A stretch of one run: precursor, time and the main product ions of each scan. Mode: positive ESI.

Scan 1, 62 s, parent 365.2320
264.0741:100,121.0202:59,188.1350:49,363.0976:46,246.1600:44,203.0495:43
297.0382:41,185.0471:40,225.0914:37,259.0215:37,283.0860:37,288.2826:37
363.6628:37

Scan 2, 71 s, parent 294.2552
276.1435:100,230.1383:29,258.1320:25,248.1461:15,277.1442:14,292.1611:11
129.1031:10,132.1009:10,110.0712:8,161.1245:8,140.1055:8,210.0791:7
124.1331:7,292.1096:7

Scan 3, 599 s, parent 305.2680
245.8900:100,197.0257:82,280.8653:67,252.9041:66,225.8970:64,123.1242:57
169.8579:55,286.9408:55,285.8833:54,256.1264:49,281.2089:49,180.8850:47
129.1084:46,263.9010:41

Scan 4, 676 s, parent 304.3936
205.8500:100,265.9924:93,143.8563:90,281.9177:83,261.9124:78,297.1619:78
263.9000:76,122.0811:72,177.9837:71,140.1155:67,180.9186:67,102.0724:66
190.8669:66,275.0913:66

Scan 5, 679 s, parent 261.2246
259.2793:100,173.0433:73,155.0557:67,178.0102:67,228.2347:64,168.9372:57
215.2073:52,245.7984:52,157.0843:47

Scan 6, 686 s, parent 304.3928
256.2645:100,257.2635:32,118.0891:22,286.2896:15,122.0784:14,220.9938:12
111.9592:12,220.1515:11,260.2661:10,281.8089:10,295.8941:10,86.9393:10
95.0135:10,71.9455:9

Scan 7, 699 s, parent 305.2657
273.1542:100,226.2550:90,299.8852:79,208.8847:77,143.8549:71,237.8700:71
263.8969:71,281.9067:71,227.8806:65,265.8914:63

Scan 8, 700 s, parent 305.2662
227.0638:100,139.0576:95,302.9149:90,230.9545:89,120.0838:85,173.9739:81
237.1834:79,224.9099:73,174.0605:68,182.8617:65,221.9651:63,244.8759:63
253.8823:63,303.0603:63

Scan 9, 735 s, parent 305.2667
262.9215:100,269.9014:95,229.0472:81,127.0758:78,286.7814:75,261.7998:73
230.9878:71,263.9033:71,285.2871:69,204.2117:68,101.0557:66,205.7758:64
219.8564:64,268.2171:63

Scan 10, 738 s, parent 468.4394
327.2523:100,407.2218:45,450.2636:43,452.2748:21,216.0659:19,389.2212:18
155.0119:18,328.2597:14,451.2642:14,156.0186:13,183.0123:13,421.4552:12
113.0949:11,161.1304:11

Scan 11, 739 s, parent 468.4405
327.2527:100,407.2167:70,155.0114:49,450.2635:35,328.2596:22,451.2647:20
408.2233:18,216.0652:14,409.2240:13,198.0530:11,341.1945:10,285.1388:9
414.8222:9,225.2150:8

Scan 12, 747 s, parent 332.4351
284.2913:100,183.1574:21,199.7654:20,330.1296:18,229.1913:18,328.2449:18
145.0120:17,182.9501:17,285.3033:17,178.9377:17,233.0879:16,93.1315:15
271.2002:15,310.8552:15

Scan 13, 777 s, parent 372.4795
270.2787:100,129.0907:70,288.2921:40,130.0926:32,129.0077:28,226.2547:27
93.0548:26,271.2890:24,128.1074:23,131.0954:23,313.8796:21,240.8689:20
328.9019:20,327.8204:19

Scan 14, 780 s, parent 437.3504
421.3670:100,426.8572:83,137.0562:65,303.1275:64,340.3576:61,223.1646:60
407.8128:60,409.9575:56,221.1507:53,381.2160:52,354.2265:51,415.2202:49
396.1629:48,250.1826:45

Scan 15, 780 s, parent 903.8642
311.2586:100,312.2628:48,452.2797:44,453.2833:9,147.0371:7,452.3303:6
310.8806:6,445.8025:6,468.1122:6,453.1517:6,237.2234:6,225.9498:5
441.4017:5,311.1447:5

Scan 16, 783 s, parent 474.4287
431.2170:100,311.2580:41,120.9682:32,433.2166:26,164.0055:25,312.2610:20
149.1339:14,313.2669:13,109.1034:13,123.1162:13,167.1442:13,319.8736:13
163.1625:12,347.1566:12

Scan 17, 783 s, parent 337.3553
239.1602:100,177.1243:31,295.1308:30,333.8281:26,242.8804:25,297.0655:25
281.0306:24,319.2155:24,335.2148:24,191.1774:23,317.2879:22,127.0352:21
183.0822:21,188.0645:21

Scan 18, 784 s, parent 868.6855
453.1669:100,454.1696:41,455.1687:19,311.2572:18,437.1918:12,452.2809:8
453.2775:7,456.1689:7,270.8597:4,384.8764:4,442.1790:4,453.0578:4
320.3010:4,455.2389:4

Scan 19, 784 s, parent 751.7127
337.2343:100,338.2401:46,437.1935:28,438.1989:17,339.2377:9,616.5914:7
311.9371:7,311.2592:6,305.8934:6,514.2748:6,337.1925:6,399.2736:6
332.0309:6,462.8479:6

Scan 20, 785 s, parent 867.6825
453.1700:100,454.1737:24,438.1894:12,437.1936:12,501.6776:8,139.0389:8
454.0165:7,312.2647:7,478.6941:7,453.2701:7,773.7366:7,456.1791:7
455.1734:7,399.8950:7

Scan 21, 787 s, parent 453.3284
311.2589:100,312.2621:24,312.1488:10,332.9171:10,240.1658:9,97.0652:9
116.0665:9,451.0831:9,238.2177:8,309.3635:8,310.1515:8,436.4327:8
95.0854:8,280.2732:8

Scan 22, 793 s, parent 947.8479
496.2407:100,435.1854:31,497.2426:27,474.2616:21,167.9808:16,436.1920:16
432.2166:12,943.9956:12,484.8394:8,452.2694:8,475.2592:8,476.2546:8
311.2562:7,495.8334:7

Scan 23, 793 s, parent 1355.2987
452.2768:100,453.2800:33,903.5526:27,904.5544:26,434.2627:23,311.2579:15
905.5724:9,1221.8169:8,474.2689:8,1000.4111:6,220.1634:6,475.2606:6
280.2678:6,203.0220:5

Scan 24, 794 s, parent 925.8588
474.2579:100,431.2161:52,475.2627:29,922.0089:19,413.2058:14,452.2765:9
432.2213:9,923.0149:8,476.2630:7,414.2030:4,453.2823:3,924.0022:3
496.2396:2,312.2574:2

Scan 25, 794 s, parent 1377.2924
474.2581:100,925.5288:45,475.2619:26,452.2735:25,311.2602:14,313.2744:12
941.4735:11,431.2030:11,370.7631:10,1338.5028:10,430.7718:10,476.2622:9
610.1359:9,455.9729:9

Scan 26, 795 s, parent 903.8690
452.2778:100,311.2594:40,453.2781:27,312.2617:7,434.2642:5,454.2791:4
280.2569:4,435.2629:3,391.2221:3,198.0456:3,436.2704:2,456.2801:2
452.3718:2

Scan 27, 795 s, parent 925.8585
474.2587:100,431.2171:41,922.0112:34,475.2637:30,923.0133:11,414.2142:8
476.2588:6,432.2195:5,452.2725:5,431.0201:5,413.2072:5,357.8577:4
104.0077:4,453.3850:4

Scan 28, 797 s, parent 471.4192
431.2155:100,311.2588:41,312.2577:23,413.2028:23,262.8863:10,411.3329:10
202.8038:10,440.7125:10,455.0094:9,354.0283:9,120.9700:9,176.9923:9
431.3342:9,393.7311:8

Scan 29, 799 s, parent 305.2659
239.1597:100,158.9681:48,269.3263:41,166.1888:39,179.1049:35,202.9256:35
300.2161:35,280.8677:34,273.1148:33,222.9090:32,281.9193:32,203.1354:31
283.8773:30,290.2427:30

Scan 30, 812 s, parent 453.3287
385.8065:100,435.2712:89,451.3191:86,280.2543:82,166.0990:80,297.8141:80
411.1024:80,187.0075:79,428.4167:75,312.2604:73,436.1785:73,443.1382:73
179.9297:71,382.9896:71

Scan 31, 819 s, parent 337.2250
239.1548:100,270.9778:97,258.8265:95,319.2407:85,288.9795:82,279.2489:80
237.1645:79,295.9350:75,224.9724:74,335.2222:74,200.1174:72,335.3134:70
109.0432:67,300.1881:64

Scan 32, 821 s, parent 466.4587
325.2732:100,326.2790:18,327.2721:7,326.9122:6,138.9188:5,228.2462:5
139.1511:4,295.2816:4,383.9512:4,273.0153:4,216.0623:4,198.0445:4
268.8490:4,109.0971:4

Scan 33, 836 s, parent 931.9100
466.2930:100,325.2727:62,467.2954:40,326.2804:16,294.2783:11,449.2835:8
325.0876:7,456.4401:7,325.1701:7,449.2118:7,76.9882:6,228.9115:6
468.0471:6,465.1886:6

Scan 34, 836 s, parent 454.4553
313.2749:100,314.2810:30,216.0644:7,198.0537:7,448.1369:7,395.3114:7
257.2511:6,312.3064:6,315.2804:6,220.9522:6,282.2851:6,311.2558:6
312.2642:6,436.2780:6

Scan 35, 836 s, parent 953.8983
488.2709:100,445.2301:40,446.2347:27,489.2739:17,145.9964:16,427.2270:13
678.1403:10,733.3057:10,194.0304:9,490.2802:9,625.5729:9,338.3081:8
791.8577:8,120.9707:8

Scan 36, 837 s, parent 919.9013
466.2909:100,313.2728:88,467.2892:82,325.3087:73,449.1991:61,510.2530:61
325.2700:60,565.9839:59,454.2929:52,789.9896:48,314.9813:47,353.3839:47
916.1354:45,452.2663:43

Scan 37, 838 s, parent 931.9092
466.2904:100,325.2737:63,467.2975:31,326.2758:14,294.2762:13,261.9673:12
468.3123:10,442.2716:10,702.3689:9,155.0076:9,681.1774:8,322.1953:8
216.0695:8,510.2580:8

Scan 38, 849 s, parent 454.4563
313.2733:100,314.2756:32,436.2828:27,393.2395:15,282.2811:10,437.2825:10
198.0526:5,216.0641:5,315.2789:3,394.2468:3,283.2834:3

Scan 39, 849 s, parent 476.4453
433.2317:100,434.2340:37,313.2711:29,415.2257:26,461.4256:21,195.0015:19
315.2815:17,353.2701:14,237.2292:11,421.3531:10,463.9062:10,222.1874:9
349.1843:9,383.7843:9

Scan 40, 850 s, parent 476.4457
433.2310:100,313.2740:78,415.2274:75,461.4225:36,314.2721:27,434.2328:27
353.2620:25,120.9654:24,195.0033:23,257.2491:23,457.6569:19,462.4318:19
435.2437:18,416.2181:18

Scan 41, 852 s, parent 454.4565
313.2747:100,436.2848:42,314.2775:22,393.2407:15,437.2859:11,216.0634:8
282.2793:6,198.0553:4,437.3332:3,394.2429:3,283.2857:2,304.1456:2
232.1051:2,435.0197:2

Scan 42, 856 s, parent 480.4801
339.2898:100,340.2931:35,461.4356:8,308.2970:7,321.3256:6,441.2962:5
405.3702:4,135.1275:4,117.0716:4,247.2352:4,418.9868:4,168.1387:4
419.2638:4,173.0221:4

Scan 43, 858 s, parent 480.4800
339.2885:100,340.2925:23,461.4273:20,341.2910:8,423.3689:8,421.3593:6
271.8102:6,116.9576:6,308.2995:5,321.3322:5,227.1594:5,251.1665:5
97.1060:4,191.1802:4

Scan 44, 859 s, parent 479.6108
339.2906:100,321.3231:26,461.4234:24,340.2950:22,463.4266:21,462.4311:13
322.2772:12,247.2481:11,147.9433:11,216.0722:11,418.2463:10,423.3785:10
321.2135:10,464.4293:10

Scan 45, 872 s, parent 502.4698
459.2463:100,460.2482:35,339.2896:32,195.0013:24,340.2933:22,442.2436:20
380.2795:18,250.1952:17,176.9930:16,463.3667:15,341.2907:15,289.1588:13
484.2742:13,164.0205:13

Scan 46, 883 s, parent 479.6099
461.4320:100,339.2884:98,462.4366:54,421.3602:41,477.4321:29,321.3282:29
459.4135:26,462.2973:26,170.0485:25,421.1813:25,441.9740:24,166.0988:24
424.3769:23,265.2333:23

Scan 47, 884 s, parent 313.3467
152.0718:100,239.1055:92,155.1026:87,171.0021:85,257.1419:83,211.8862:81
228.9806:77,311.1380:77,272.2665:74,311.2360:74,311.3188:74,293.2502:68
105.0287:66,271.1316:66

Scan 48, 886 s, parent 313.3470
140.0802:100,168.2008:100,245.1249:100,263.9807:98,247.0603:91,190.1444:86
159.9051:77,311.2242:77,271.1744:75,74.0126:70,180.0921:66,161.1001:64
294.6971:64,275.1275:62

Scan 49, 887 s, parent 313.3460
311.1972:100,286.1816:56,123.1163:54,310.2000:54,255.0213:51,265.2010:47
311.1575:47,158.9629:46,288.3132:43,213.1105:41,268.2690:41,283.1633:41
281.2545:38

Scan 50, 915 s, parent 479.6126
461.4313:100,462.4282:77,321.3206:56,322.3416:43,421.3615:37,463.4498:30
423.3826:29,423.2803:26,103.0632:25,340.2961:24,137.0924:24,105.0729:23
462.4939:23,422.4128:23

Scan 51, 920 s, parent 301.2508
299.1760:100,286.9234:88,260.2539:85,129.8645:83,245.0727:81,177.9182:75
187.0655:73,275.3131:73,123.1196:71,209.0465:64,242.2739:64,243.8872:64
131.9180:63,173.9590:63

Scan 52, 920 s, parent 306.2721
149.0208:100,264.0655:54,201.0399:48,110.9330:47,285.2774:46,182.7872:42
257.1141:40,293.1999:35,291.0674:34,178.2236:33,304.1495:33,304.6807:32
218.9933:32,283.8877:32

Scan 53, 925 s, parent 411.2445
256.8016:100,343.7141:77,371.9213:76,159.0643:70,225.0599:68,237.0952:68
184.8864:67,324.0664:67,315.1669:65,315.1408:64,398.9878:64,162.9451:62
226.9836:62,247.1675:62

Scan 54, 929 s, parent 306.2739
149.0241:100,304.7119:30,52.9506:27,65.0191:26,150.0892:25,253.2138:24
239.1618:24,136.8871:23,202.0767:22,214.1031:21,274.6992:21,226.9475:20
300.7165:20,303.1230:20

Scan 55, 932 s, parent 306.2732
149.0215:100,278.9033:35,298.0062:34,86.9697:32,167.0343:32,252.8646:32
280.8675:32,219.1725:31,94.0546:30,304.1557:30,107.0871:30,262.8601:29
128.9542:26,302.9740:21

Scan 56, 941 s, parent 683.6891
243.1187:100,405.8513:93,155.0656:87,481.3497:84,465.1470:82,274.1471:77
671.5661:74,264.2676:72,514.7228:69,531.2462:67,546.1362:67,627.7449:67
317.1591:66,487.9868:66

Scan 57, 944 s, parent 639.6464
551.5306:100,371.3593:77,301.1361:73,478.6603:73,321.2088:71,514.2675:71
542.5757:70,568.2598:68,171.0648:67,634.6949:67,550.6943:65,473.4155:64
265.9560:62,554.3053:61

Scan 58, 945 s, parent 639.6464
200.0948:100,243.1160:100,371.0527:92,614.9632:88,199.0940:84,437.3822:83
287.1411:81,589.1644:81,638.0987:81,559.2357:78,396.0301:77,371.1830:75
489.7782:75,156.0760:72

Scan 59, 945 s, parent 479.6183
461.4302:100,341.3033:58,225.1461:43,321.3241:37,462.4310:33,423.3717:24
198.0508:22,347.9459:17,125.1056:16,439.2611:16,226.1497:16,461.3657:16
399.3158:16,462.2808:15

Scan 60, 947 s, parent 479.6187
461.4250:100,477.4261:37,321.3264:36,421.3594:35,463.4264:30,474.5464:27
400.3822:26,226.1557:26,425.1298:26,341.2176:24,225.1394:23,403.9938:23
113.0848:21,348.1723:21

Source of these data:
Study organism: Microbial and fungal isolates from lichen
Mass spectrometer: maXis
Study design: Microbial isolates (bacteria, fungi, cyanobacteria) were cultured from a Peltigera hymenina lichen on different agar media and extracted for LC-MS/MS. The data were co-networked with lichen scrape spectra to assign molecules to producer microbes.
Material: agar culture extract
Data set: Lichen isolates
